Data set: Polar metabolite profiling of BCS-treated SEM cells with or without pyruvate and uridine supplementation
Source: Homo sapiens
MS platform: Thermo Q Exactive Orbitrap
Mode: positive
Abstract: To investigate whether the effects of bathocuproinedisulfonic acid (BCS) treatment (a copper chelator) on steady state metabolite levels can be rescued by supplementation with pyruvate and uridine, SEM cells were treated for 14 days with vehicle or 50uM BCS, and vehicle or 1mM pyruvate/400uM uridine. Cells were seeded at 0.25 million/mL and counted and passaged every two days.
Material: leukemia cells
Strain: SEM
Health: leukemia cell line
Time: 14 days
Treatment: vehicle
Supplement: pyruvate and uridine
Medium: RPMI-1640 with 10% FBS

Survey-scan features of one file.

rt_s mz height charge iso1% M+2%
579 274.273 8.0e4 - - -
579 200.164 5.8e4 - - -
580 538.133 4.1e5 - - -
580 193.143 1.7e5 - - -
580 71.072 1.6e5 - - -
580 353.107 1.3e5 - - -
580 461.357 1.0e5 - - -
580 95.060 9.7e4 - - -
580 252.997 9.4e4 - - -
580 219.097 8.8e4 - - -
580 211.169 8.0e4 - - -
580 390.105 7.9e4 - - -
580 70.065 5.5e4 - - -
582 222.028 4.4e5 - - -
582 184.059 4.3e5 - - -
582 87.091 2.2e5 - - -
582 361.088 2.0e5 - - -
582 115.094 1.6e5 - - -
582 75.100 1.3e5 - - -
582 460.202 9.1e4 - - -
582 91.054 9.0e4 - - -
582 540.044 8.5e4 - - -
582 157.170 7.8e4 - - -
582 421.320 7.6e4 - - -
582 158.117 6.9e4 - - -
583 184.056 3.2e5 - - -
583 178.122 1.5e5 - - -
583 243.054 1.2e5 - - -
583 117.091 9.8e4 - - -
583 353.121 8.6e4 - - -
583 293.195 8.1e4 - - -
583 124.039 7.7e4 - - -
585 550.205 3.3e5 - - -
585 516.150 2.6e5 - - -
585 80.973 2.0e5 - - -
585 536.164 1.3e5 - - -
585 290.268 1.0e5 - - -
585 139.111 6.8e4 - - -
586 86.096 4.1e5 - - -
586 582.207 3.2e5 - - -
